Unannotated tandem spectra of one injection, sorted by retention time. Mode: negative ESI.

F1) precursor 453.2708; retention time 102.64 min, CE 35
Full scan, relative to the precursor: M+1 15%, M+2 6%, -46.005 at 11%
peak	mz	Intensity (%)
1	407.374	100.00
2	435.013	3.77

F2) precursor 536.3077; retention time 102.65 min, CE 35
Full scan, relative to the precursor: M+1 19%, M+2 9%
peak	mz	Intensity (%)
1	246.722	12.65
2	259.938	48.27
3	282.896	37.94
4	286.229	6.19
5	287.033	9.25
6	291.359	13.73
7	324.140	7.32
8	351.153	18.65
9	353.278	23.29
10	367.124	9.28
11	384.426	14.31
12	435.010	9.34
13	437.000	30.49
14	464.677	17.63
15	465.530	9.21
16	467.362	21.07
17	468.256	18.63
18	474.675	36.13
19	476.525	6.27
20	478.390	10.77
21	482.591	5.83
22	487.366	21.79
23	492.364	47.97
24	492.998	21.53
25	498.529	59.96
26	499.334	35.38
27	500.347	55.42
28	502.368	5.82
29	506.558	25.56
30	516.447	39.45
31	517.547	50.98
32	518.420	58.74
33	519.370	100.00
34	520.720	35.30
35	521.532	72.61
36	530.227	8.69

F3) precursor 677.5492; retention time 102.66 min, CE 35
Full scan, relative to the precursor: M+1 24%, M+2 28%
peak	mz	Intensity (%)
1	197.081	3.07
2	269.324	5.85
3	347.201	2.95
4	366.844	3.33
5	381.200	3.92
6	421.378	6.13
7	424.135	7.81
8	427.843	6.08
9	449.552	3.90
10	453.352	3.11
11	463.145	3.41
12	470.182	7.12
13	485.509	7.04
14	491.321	7.57
15	496.711	4.44
16	501.835	5.34
17	505.447	3.86
18	527.705	7.55
19	537.644	3.14
20	548.567	5.51
21	561.741	4.83
22	575.212	3.49
23	591.674	5.31
24	593.236	56.40
25	603.409	7.97
26	613.178	100.00
27	615.930	17.02
28	617.523	8.18
29	631.623	5.53
30	633.623	29.52
31	641.155	13.10
32	641.768	5.87
33	645.256	3.70
34	645.919	3.88
35	659.636	37.06
36	673.260	4.10

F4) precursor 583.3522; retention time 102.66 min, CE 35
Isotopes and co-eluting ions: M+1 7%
peak	mz	Intensity (%)
1	181.968	11.25
2	267.195	10.12
3	275.253	12.35
4	287.206	12.66
5	291.313	10.98
6	315.139	13.37
7	319.228	31.01
8	329.298	9.29
9	330.985	33.03
10	356.883	13.17
11	367.427	14.92
12	371.197	29.57
13	384.155	10.36
14	429.502	21.81
15	439.376	32.32
16	451.662	16.37
17	455.185	8.92
18	459.421	16.58
19	502.446	32.08
20	511.624	23.47
21	521.323	18.65
22	522.450	8.11
23	527.461	25.66
24	537.152	56.74
25	538.808	33.40
26	539.553	40.38
27	541.238	12.13
28	545.395	28.93
29	546.169	25.98
30	548.202	8.97
31	548.814	11.19
32	553.648	9.28
33	555.521	41.87
34	565.532	100.00
35	566.473	40.26
36	567.372	13.23

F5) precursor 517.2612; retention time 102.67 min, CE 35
peak	mz	Intensity (%)
1	305.096	3.15
2	334.735	3.34
3	359.252	2.52
4	403.172	3.38
5	439.410	3.83
6	459.763	2.02
7	463.348	100.00
8	471.410	2.26
9	473.414	12.32
10	475.497	11.54
11	487.554	7.45
12	498.339	2.12
13	499.369	24.34
14	501.592	10.04

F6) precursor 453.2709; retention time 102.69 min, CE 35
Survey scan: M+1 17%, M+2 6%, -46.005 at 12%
peak	mz	Intensity (%)
1	407.371	100.00
2	435.047	3.68

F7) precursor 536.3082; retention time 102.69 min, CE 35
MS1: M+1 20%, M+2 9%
peak	mz	Intensity (%)
1	210.760	6.84
2	258.170	10.15
3	268.958	6.36
4	270.899	3.51
5	297.040	3.35
6	324.976	3.74
7	350.383	8.36
8	385.686	8.25
9	399.163	6.94
10	447.395	2.70
11	449.535	6.00
12	462.240	4.72
13	468.382	5.42
14	473.560	3.01
15	474.538	12.01
16	476.683	8.62
17	479.417	5.93
18	489.209	11.00
19	490.446	12.30
20	492.249	48.41
21	498.429	3.34
22	499.295	11.82
23	500.148	6.39
24	506.568	4.24
25	509.336	5.33
26	515.579	9.29
27	517.831	12.16
28	518.655	36.33
29	519.497	63.92
30	520.535	21.45
31	521.345	100.00
32	522.037	11.57
33	533.681	6.16

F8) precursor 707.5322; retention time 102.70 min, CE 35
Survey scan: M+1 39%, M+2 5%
peak	mz	Intensity (%)
1	359.087	8.13
2	377.233	9.28
3	380.383	5.75
4	437.786	9.82
5	443.177	5.36
6	443.779	4.54
7	451.059	5.66
8	455.134	25.95
9	460.853	5.20
10	525.470	10.55
11	543.419	18.91
12	607.745	6.14
13	617.806	10.78
14	639.369	4.87
15	643.132	6.06
16	644.102	15.01
17	644.752	14.53
18	645.601	30.74
19	646.345	7.97
20	647.407	19.07
21	649.503	28.52
22	651.622	21.77
23	653.353	100.00
24	653.977	14.88
25	657.695	17.99
26	661.303	14.65
27	662.252	11.38
28	663.426	30.08
29	665.745	7.42
30	670.105	4.42
31	671.178	23.40
32	674.994	14.00
33	687.280	13.98
34	688.583	33.06
35	689.697	72.90
36	690.841	7.94

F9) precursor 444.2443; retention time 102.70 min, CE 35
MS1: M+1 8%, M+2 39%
peak	mz	Intensity (%)
1	152.999	8.11
2	209.112	11.27
3	259.019	16.70
4	274.092	19.84
5	277.171	21.81
6	290.999	8.73
7	294.914	11.96
8	306.042	13.77
9	327.333	19.13
10	328.997	15.37
11	353.319	12.41
12	354.424	17.66
13	355.988	25.27
14	359.375	8.68
15	371.198	9.83
16	372.036	15.23
17	381.350	14.67
18	382.320	14.59
19	385.154	10.97
20	387.367	83.59
21	388.401	40.89
22	389.451	15.12
23	395.088	8.36
24	397.288	25.90
25	399.310	100.00
26	400.252	76.71
27	401.479	13.93
28	402.800	22.57
29	407.444	62.50
30	408.412	48.07
31	412.709	8.06
32	415.307	14.11
33	423.508	10.92
34	425.505	68.75
35	437.369	18.14
36	439.238	12.98

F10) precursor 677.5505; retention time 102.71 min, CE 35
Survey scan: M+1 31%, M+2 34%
peak	mz	Intensity (%)
1	222.894	2.97
2	277.070	9.01
3	396.174	3.82
4	408.093	3.47
5	413.285	3.64
6	438.945	3.13
7	443.195	3.40
8	451.736	3.91
9	485.707	3.20
10	505.413	12.57
11	515.813	8.16
12	519.585	4.21
13	545.539	8.37
14	593.036	55.81
15	597.557	5.62
16	603.503	12.98
17	606.253	3.40
18	607.639	7.75
19	609.639	5.18
20	613.156	100.00
21	614.256	3.73
22	615.782	39.67
23	620.729	2.97
24	631.746	16.87
25	633.217	16.26
26	633.833	7.20
27	634.752	5.67
28	638.689	3.21
29	641.087	3.80
30	641.739	3.60
31	645.413	4.90
32	647.670	4.51
33	659.451	22.55
34	660.264	14.55
35	661.061	4.88
36	661.782	5.68

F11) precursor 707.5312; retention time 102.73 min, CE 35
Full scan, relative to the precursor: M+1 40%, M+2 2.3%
peak	mz	Intensity (%)
1	299.324	100.00
2	397.253	3.07
3	446.917	2.45
4	537.455	2.16
5	543.889	4.03
6	625.917	2.71
7	645.099	2.34
8	647.380	3.23
9	649.384	5.02
10	651.700	3.71
11	653.483	36.40
12	661.233	2.04
13	661.847	4.76
14	663.502	4.00
15	671.236	24.82
16	673.805	4.40
17	675.299	3.86
18	676.026	2.54
19	688.690	25.00
20	689.702	17.30
21	692.250	3.87

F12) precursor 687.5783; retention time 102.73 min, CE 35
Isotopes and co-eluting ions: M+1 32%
peak	mz	Intensity (%)
1	627.694	2.31
2	633.712	2.28
3	641.726	100.00
4	643.048	3.54

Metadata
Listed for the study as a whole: Petroselinum crispum, blank sample
Instrument: LTQ-FT (Thermo Fisher Scientific)
Sample: tissue: root; treatment: cultivation shelf grown; cultivar: Paramount; organism: Petroselinum crispum
Study: LC-MS analysis of parsley
